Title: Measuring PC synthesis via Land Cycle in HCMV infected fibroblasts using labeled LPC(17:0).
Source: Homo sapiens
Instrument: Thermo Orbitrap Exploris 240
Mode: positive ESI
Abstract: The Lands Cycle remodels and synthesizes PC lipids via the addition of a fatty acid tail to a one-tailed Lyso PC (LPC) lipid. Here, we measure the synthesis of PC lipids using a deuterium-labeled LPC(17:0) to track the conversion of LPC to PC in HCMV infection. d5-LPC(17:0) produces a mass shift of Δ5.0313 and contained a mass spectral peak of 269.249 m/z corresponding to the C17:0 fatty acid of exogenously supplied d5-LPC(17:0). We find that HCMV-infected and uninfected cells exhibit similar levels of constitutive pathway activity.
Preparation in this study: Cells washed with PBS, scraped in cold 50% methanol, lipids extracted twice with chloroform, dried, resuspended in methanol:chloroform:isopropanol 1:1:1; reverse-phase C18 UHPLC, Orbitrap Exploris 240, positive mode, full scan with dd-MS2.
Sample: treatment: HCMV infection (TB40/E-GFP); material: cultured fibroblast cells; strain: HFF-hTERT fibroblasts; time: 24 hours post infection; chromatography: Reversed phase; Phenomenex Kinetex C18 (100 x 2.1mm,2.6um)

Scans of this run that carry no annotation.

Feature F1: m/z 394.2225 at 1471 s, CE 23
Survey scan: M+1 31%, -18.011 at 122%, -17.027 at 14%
<peaks>
{310.2674, 50%}
{250.1699, 55%}
{202.0894, 100%}
</peaks>

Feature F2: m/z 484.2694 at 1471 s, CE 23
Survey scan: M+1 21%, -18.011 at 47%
<peaks>
{484.2755, 100%}
{472.2286, 23%}
{377.7630, 25%}
{375.2071, 22%}
{358.4231, 22%}
{293.8914, 26%}
{242.2322, 25%}
{228.9692, 34%}
{202.0895, 45%}
{148.8328, 25%}
{133.8747, 23%}
</peaks>

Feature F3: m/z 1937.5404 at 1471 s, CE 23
<peaks>
{1153.4667, 75%}
{826.2839, 100%}
{659.8151, 79%}
{452.1237, 79%}
{252.0608, 71%}
{228.9699, 93%}
{220.8046, 72%}
{180.1740, 84%}
{170.5792, 62%}
</peaks>

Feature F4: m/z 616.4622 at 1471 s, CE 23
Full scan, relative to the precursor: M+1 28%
<peaks>
{446.5356, 91%}
{321.3391, 89%}
{258.3063, 99%}
{255.2392, 100%}
</peaks>

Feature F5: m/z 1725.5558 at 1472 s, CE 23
<peaks>
{733.5513, 66%}
{470.4412, 63%}
{261.2133, 59%}
{222.8994, 54%}
{202.0894, 100%}
{167.3086, 51%}
</peaks>

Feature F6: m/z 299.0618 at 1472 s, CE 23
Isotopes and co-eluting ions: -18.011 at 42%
<peaks>
{236.8999, 53%}
{228.9721, 61%}
{225.1274, 92%}
{212.1853, 59%}
{202.0894, 100%}
{162.9116, 65%}
{156.9650, 61%}
{139.0586, 58%}
</peaks>

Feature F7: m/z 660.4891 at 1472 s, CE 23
<peaks>
{624.4474, 92%}
{210.8912, 77%}
{176.6219, 82%}
{163.7375, 87%}
{162.4146, 87%}
{135.3029, 100%}
{122.3592, 92%}
{96.0396, 89%}
{75.6217, 94%}
{72.3042, 83%}
{69.6747, 77%}
</peaks>

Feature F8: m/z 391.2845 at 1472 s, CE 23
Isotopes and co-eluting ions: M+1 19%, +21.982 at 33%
<peaks>
{276.1477, 100%}
{255.8990, 95%}
{176.8271, 97%}
{62.9759, 83%}
{53.0528, 86%}
</peaks>

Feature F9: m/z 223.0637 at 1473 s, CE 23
<peaks>
{223.0634, 100%}
{209.8265, 16%}
{202.0894, 23%}
</peaks>

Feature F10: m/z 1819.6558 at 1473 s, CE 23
<peaks>
{698.0816, 60%}
{228.9665, 82%}
{202.0893, 100%}
{174.7259, 59%}
{157.8229, 61%}
</peaks>

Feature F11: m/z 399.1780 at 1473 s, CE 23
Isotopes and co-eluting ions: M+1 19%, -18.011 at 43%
<peaks>
{399.1775, 100%}
{338.8376, 2%}
{249.2465, 2%}
{130.8412, 2%}
</peaks>

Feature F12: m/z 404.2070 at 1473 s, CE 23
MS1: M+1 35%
<peaks>
{402.1689, 96%}
{371.9576, 94%}
{358.1718, 100%}
{354.9392, 89%}
{339.8595, 89%}
{329.3295, 87%}
{287.9041, 81%}
{118.8546, 82%}
</peaks>

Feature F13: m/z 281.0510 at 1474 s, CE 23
<peaks>
{281.0510, 100%}
{162.8360, 28%}
{88.9781, 29%}
{69.9055, 26%}
{60.0826, 27%}
{52.0157, 36%}
</peaks>

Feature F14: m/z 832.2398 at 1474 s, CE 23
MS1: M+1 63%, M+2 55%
<peaks>
{429.0883, 18%}
{415.0361, 27%}
{355.0703, 100%}
{299.0609, 20%}
{281.0513, 12%}
{239.0950, 16%}
{228.9687, 14%}
{221.0851, 15%}
{202.0893, 13%}
{107.9666, 9%}
</peaks>

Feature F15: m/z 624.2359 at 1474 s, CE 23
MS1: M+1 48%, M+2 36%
<peaks>
{285.9724, 75%}
{240.0162, 90%}
{209.5024, 82%}
{190.5757, 81%}
{184.2109, 81%}
{119.4160, 89%}
{113.7736, 86%}
{111.6817, 100%}
{104.2149, 78%}
{99.5045, 95%}
{98.4251, 80%}
{86.8379, 87%}
</peaks>

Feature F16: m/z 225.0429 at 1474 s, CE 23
<peaks>
{225.0431, 100%}
{179.2336, 24%}
{153.3010, 24%}
{100.4694, 21%}
{94.2713, 23%}
{89.2699, 22%}
{88.7404, 20%}
{80.3387, 20%}
{54.8457, 22%}
</peaks>

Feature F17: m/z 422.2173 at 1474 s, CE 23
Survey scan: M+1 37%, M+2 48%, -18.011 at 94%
<peaks>
{398.3516, 66%}
{394.3295, 100%}
{234.1993, 82%}
{232.7477, 70%}
{199.9022, 76%}
{97.0657, 70%}
</peaks>

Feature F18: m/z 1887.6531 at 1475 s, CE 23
<peaks>
{1757.0554, 27%}
{1464.5698, 29%}
{1427.6377, 31%}
{995.5609, 29%}
{695.5309, 28%}
{518.0802, 26%}
{418.5760, 28%}
{267.9321, 25%}
{267.8062, 27%}
{228.9621, 100%}
{204.0143, 28%}
{202.0892, 40%}
{197.8659, 27%}
</peaks>

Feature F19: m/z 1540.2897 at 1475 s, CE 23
<peaks>
{1323.4062, 84%}
{1014.7122, 88%}
{927.9978, 100%}
{865.7938, 78%}
{312.0074, 75%}
{275.1465, 85%}
{261.2634, 84%}
{205.1230, 79%}
{183.2185, 74%}
</peaks>

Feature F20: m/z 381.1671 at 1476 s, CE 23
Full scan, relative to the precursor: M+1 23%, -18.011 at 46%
<peaks>
{381.1671, 100%}
{362.2464, 6%}
{179.1829, 6%}
{120.9008, 6%}
{114.1495, 5%}
{62.9345, 5%}
</peaks>

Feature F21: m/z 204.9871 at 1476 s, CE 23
<peaks>
{204.9869, 100%}
{120.0973, 13%}
{110.9703, 13%}
{103.0001, 14%}
{88.9782, 21%}
</peaks>

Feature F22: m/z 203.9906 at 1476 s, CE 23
<peaks>
{203.9910, 100%}
{107.9917, 19%}
{88.9696, 16%}
</peaks>

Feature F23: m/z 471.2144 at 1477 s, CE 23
<peaks>
{471.2135, 100%}
{377.1868, 17%}
{329.1753, 17%}
{314.8190, 16%}
{195.2143, 14%}
{146.9974, 15%}
{101.1110, 17%}
</peaks>

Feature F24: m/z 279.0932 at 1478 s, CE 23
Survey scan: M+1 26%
<peaks>
{279.0932, 100%}
{202.0895, 9%}
{169.8910, 5%}
{159.8264, 5%}
{124.0479, 5%}
{115.0929, 6%}
{89.9951, 5%}
{65.9553, 4%}
{56.0367, 4%}
{54.0696, 5%}
</peaks>

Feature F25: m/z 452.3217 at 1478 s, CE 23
<peaks>
{323.0818, 100%}
{240.8249, 83%}
{147.3265, 85%}
{113.0510, 93%}
{103.7147, 85%}
{101.7809, 90%}
{52.1217, 98%}
</peaks>

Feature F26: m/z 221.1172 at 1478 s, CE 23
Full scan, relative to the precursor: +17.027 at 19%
<peaks>
{221.1171, 100%}
{219.0540, 5%}
{161.9496, 5%}
{154.9250, 4%}
{94.1060, 5%}
{90.9768, 22%}
{88.9345, 5%}
{79.9811, 4%}
{77.1094, 5%}
</peaks>

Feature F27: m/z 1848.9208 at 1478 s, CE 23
<peaks>
{1476.9321, 99%}
{1261.4703, 100%}
{1176.2069, 95%}
{440.1566, 82%}
{350.2415, 89%}
{323.8404, 92%}
{219.9063, 84%}
{191.6375, 79%}
</peaks>

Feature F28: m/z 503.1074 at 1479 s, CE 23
<peaks>
{415.0368, 100%}
{385.3528, 35%}
{359.0287, 50%}
{299.0618, 99%}
{291.1380, 41%}
{281.0507, 77%}
{233.8971, 39%}
{136.1595, 41%}
{115.9942, 42%}
{89.9327, 38%}
</peaks>

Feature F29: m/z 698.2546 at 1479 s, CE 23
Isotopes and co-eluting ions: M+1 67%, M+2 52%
<peaks>
{560.5872, 48%}
{491.1581, 52%}
{353.3699, 49%}
{295.1034, 59%}
{202.0896, 100%}
{199.8896, 52%}
{193.8203, 53%}
{193.0822, 62%}
</peaks>

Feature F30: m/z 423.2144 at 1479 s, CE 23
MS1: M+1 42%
<peaks>
{423.2146, 100%}
{228.9694, 6%}
{180.9977, 5%}
{137.0483, 5%}
{135.0827, 5%}
</peaks>

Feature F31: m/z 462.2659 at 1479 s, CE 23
<peaks>
{406.6536, 30%}
{403.1866, 24%}
{228.9664, 100%}
{204.1392, 21%}
{173.8612, 21%}
{148.8193, 21%}
</peaks>

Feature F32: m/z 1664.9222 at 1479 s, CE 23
<peaks>
{1581.1190, 56%}
{1437.1985, 55%}
{1216.9608, 54%}
{788.7484, 54%}
{202.0892, 100%}
</peaks>

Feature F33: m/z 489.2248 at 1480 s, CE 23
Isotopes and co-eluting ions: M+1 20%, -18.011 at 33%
<peaks>
{489.2253, 100%}
{280.6934, 5%}
{260.2648, 5%}
{202.0894, 9%}
</peaks>

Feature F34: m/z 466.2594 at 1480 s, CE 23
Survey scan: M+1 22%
<peaks>
{440.1921, 82%}
{379.4149, 100%}
{228.9700, 99%}
{219.0792, 80%}
{135.0241, 91%}
{108.8832, 97%}
{95.0921, 82%}
{90.0089, 86%}
</peaks>

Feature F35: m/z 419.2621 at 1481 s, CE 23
<peaks>
{387.2999, 19%}
{228.9635, 25%}
{202.0775, 100%}
{72.9424, 20%}
</peaks>

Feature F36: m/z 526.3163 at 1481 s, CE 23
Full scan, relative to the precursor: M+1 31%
<peaks>
{348.8425, 17%}
{322.1384, 19%}
{228.9705, 38%}
{222.7600, 19%}
{203.0815, 16%}
{202.0776, 100%}
{70.9545, 17%}
</peaks>

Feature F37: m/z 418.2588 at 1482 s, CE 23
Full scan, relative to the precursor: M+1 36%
<peaks>
{228.9654, 27%}
{202.0775, 100%}
{140.1035, 17%}
{111.0777, 15%}
{107.8897, 19%}
{88.9783, 24%}
{67.9965, 18%}
{55.9904, 14%}
</peaks>

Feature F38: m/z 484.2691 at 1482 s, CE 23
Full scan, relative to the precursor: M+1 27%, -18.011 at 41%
<peaks>
{484.2763, 71%}
{434.9344, 18%}
{310.8985, 19%}
{301.1252, 19%}
{202.0777, 100%}
</peaks>

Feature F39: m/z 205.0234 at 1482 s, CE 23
<peaks>
{205.0231, 100%}
{203.0811, 10%}
{202.0781, 51%}
{88.9783, 14%}
</peaks>

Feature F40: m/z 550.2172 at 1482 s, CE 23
<peaks>
{523.3394, 20%}
{501.8894, 18%}
{463.8393, 18%}
{342.9130, 18%}
{298.6941, 20%}
{274.9471, 20%}
{202.0778, 100%}
{134.0779, 25%}
{102.0512, 21%}
{88.9783, 22%}
{71.8779, 21%}
</peaks>

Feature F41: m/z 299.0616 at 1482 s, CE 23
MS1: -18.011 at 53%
<peaks>
{228.9646, 29%}
{225.1273, 26%}
{219.1557, 15%}
{202.0781, 100%}
{180.8988, 16%}
{164.8663, 15%}
{140.1503, 14%}
{85.0744, 14%}
</peaks>

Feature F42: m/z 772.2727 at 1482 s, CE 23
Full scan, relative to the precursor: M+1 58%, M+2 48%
<peaks>
{760.0354, 19%}
{666.5831, 21%}
{577.2573, 16%}
{552.6062, 16%}
{478.8602, 15%}
{267.3325, 17%}
{228.9668, 69%}
{203.0816, 18%}
{202.0779, 100%}
{174.0566, 15%}
{145.8509, 13%}
{80.9482, 15%}
</peaks>

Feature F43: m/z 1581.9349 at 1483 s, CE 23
<peaks>
{1145.6049, 27%}
{606.1483, 24%}
{241.3758, 24%}
{228.9726, 54%}
{228.9591, 53%}
{214.4018, 24%}
{202.0779, 100%}
{181.8695, 24%}
{177.6283, 27%}
{160.6773, 25%}
{156.4103, 22%}
</peaks>

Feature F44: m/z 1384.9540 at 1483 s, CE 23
<peaks>
{1314.5475, 21%}
{1091.3190, 23%}
{800.2437, 20%}
{451.8160, 21%}
{417.7061, 22%}
{348.6935, 18%}
{323.3804, 18%}
{203.0825, 22%}
{202.0777, 100%}
{149.1601, 20%}
</peaks>

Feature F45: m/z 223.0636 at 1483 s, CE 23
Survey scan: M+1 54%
<peaks>
{223.0639, 100%}
{88.1188, 22%}
</peaks>

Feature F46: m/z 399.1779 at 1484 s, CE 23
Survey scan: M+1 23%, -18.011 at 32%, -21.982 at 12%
<peaks>
{399.1776, 100%}
{296.9413, 3%}
{255.9341, 2%}
{183.2334, 3%}
{147.9206, 2%}
{144.0653, 2%}
{125.0168, 2%}
{86.9418, 2%}
{69.9566, 2%}
</peaks>

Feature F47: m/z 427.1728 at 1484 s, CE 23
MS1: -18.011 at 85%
<peaks>
{427.1714, 100%}
{377.8257, 17%}
{228.9659, 69%}
{216.8475, 15%}
{91.0635, 13%}
{79.0079, 16%}
</peaks>

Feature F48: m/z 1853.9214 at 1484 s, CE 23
<peaks>
{1535.3381, 98%}
{1098.8285, 100%}
{960.5651, 86%}
{352.6036, 83%}
</peaks>

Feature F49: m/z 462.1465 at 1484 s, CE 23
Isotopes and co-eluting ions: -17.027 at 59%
<peaks>
{346.0312, 86%}
{329.8867, 89%}
{204.8866, 88%}
{117.9750, 86%}
{97.0892, 100%}
</peaks>

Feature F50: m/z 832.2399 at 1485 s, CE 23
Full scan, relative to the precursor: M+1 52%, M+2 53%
<peaks>
{706.4940, 9%}
{702.8773, 9%}
{577.1231, 7%}
{560.3188, 8%}
{532.9993, 8%}
{429.0879, 13%}
{415.0378, 19%}
{396.0432, 9%}
{359.0283, 12%}
{355.0699, 100%}
{316.2627, 8%}
{299.0616, 21%}
{281.0515, 17%}
{239.0957, 16%}
{236.0314, 8%}
{228.9658, 13%}
{221.0845, 11%}
{130.0022, 9%}
</peaks>

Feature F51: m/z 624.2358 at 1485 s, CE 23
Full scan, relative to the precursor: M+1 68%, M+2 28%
<peaks>
{578.4359, 67%}
{331.9828, 73%}
{274.7234, 70%}
{228.9633, 100%}
{207.0874, 81%}
{88.9777, 66%}
{66.0973, 65%}
</peaks>

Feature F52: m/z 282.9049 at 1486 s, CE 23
<peaks>
{265.3694, 70%}
{216.4998, 67%}
{203.1950, 60%}
{202.0894, 100%}
{142.6340, 52%}
{134.5085, 53%}
{121.2810, 55%}
{95.5783, 49%}
{76.7965, 60%}
{74.9739, 61%}
{70.5334, 57%}
{68.4055, 60%}
</peaks>

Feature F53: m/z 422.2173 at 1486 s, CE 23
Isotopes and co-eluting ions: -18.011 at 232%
<peaks>
{399.3032, 77%}
{363.7906, 100%}
{263.9594, 79%}
{237.9449, 90%}
{196.1219, 85%}
{150.1490, 79%}
{105.1318, 86%}
{78.9286, 80%}
</peaks>

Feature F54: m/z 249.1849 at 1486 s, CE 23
<peaks>
{249.1852, 100%}
{152.0619, 31%}
{122.1400, 31%}
{91.0069, 30%}
{89.9050, 28%}
{50.0652, 28%}
</peaks>

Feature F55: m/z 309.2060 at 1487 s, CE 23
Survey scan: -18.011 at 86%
<peaks>
{300.8953, 94%}
{91.9451, 100%}
{83.0652, 87%}
{74.9065, 85%}
</peaks>

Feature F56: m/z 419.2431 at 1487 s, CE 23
<peaks>
{236.9867, 62%}
{205.9310, 62%}
{202.0894, 100%}
{167.9065, 56%}
{157.8600, 59%}
</peaks>

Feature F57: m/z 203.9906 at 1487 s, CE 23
<peaks>
{203.9907, 100%}
{202.0893, 31%}
{155.0960, 16%}
{99.1188, 17%}
{57.9894, 17%}
</peaks>

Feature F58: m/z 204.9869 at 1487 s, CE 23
<peaks>
{204.9873, 100%}
{167.0506, 10%}
{118.0799, 13%}
{110.0364, 12%}
{88.9782, 25%}
{57.9635, 11%}
{50.0504, 11%}
</peaks>

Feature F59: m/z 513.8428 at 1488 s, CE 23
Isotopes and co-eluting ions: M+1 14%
<peaks>
{317.4643, 80%}
{218.1288, 81%}
{202.7048, 82%}
{185.5859, 90%}
{94.9158, 81%}
{70.8017, 100%}
{64.5231, 84%}
</peaks>

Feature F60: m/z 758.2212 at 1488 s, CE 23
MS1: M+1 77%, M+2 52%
<peaks>
{758.2188, 6%}
{754.4426, 5%}
{503.1074, 53%}
{475.0027, 6%}
{429.0890, 54%}
{415.0369, 39%}
{388.3867, 6%}
{359.0288, 34%}
{355.0706, 43%}
{341.0188, 14%}
{299.0616, 100%}
{295.1053, 5%}
{281.0687, 6%}
{281.0516, 29%}
{244.1106, 5%}
{239.0954, 20%}
{225.0437, 9%}
{221.0851, 15%}
{174.1708, 6%}
{149.0451, 15%}
{88.9779, 5%}
{80.9479, 5%}
</peaks>
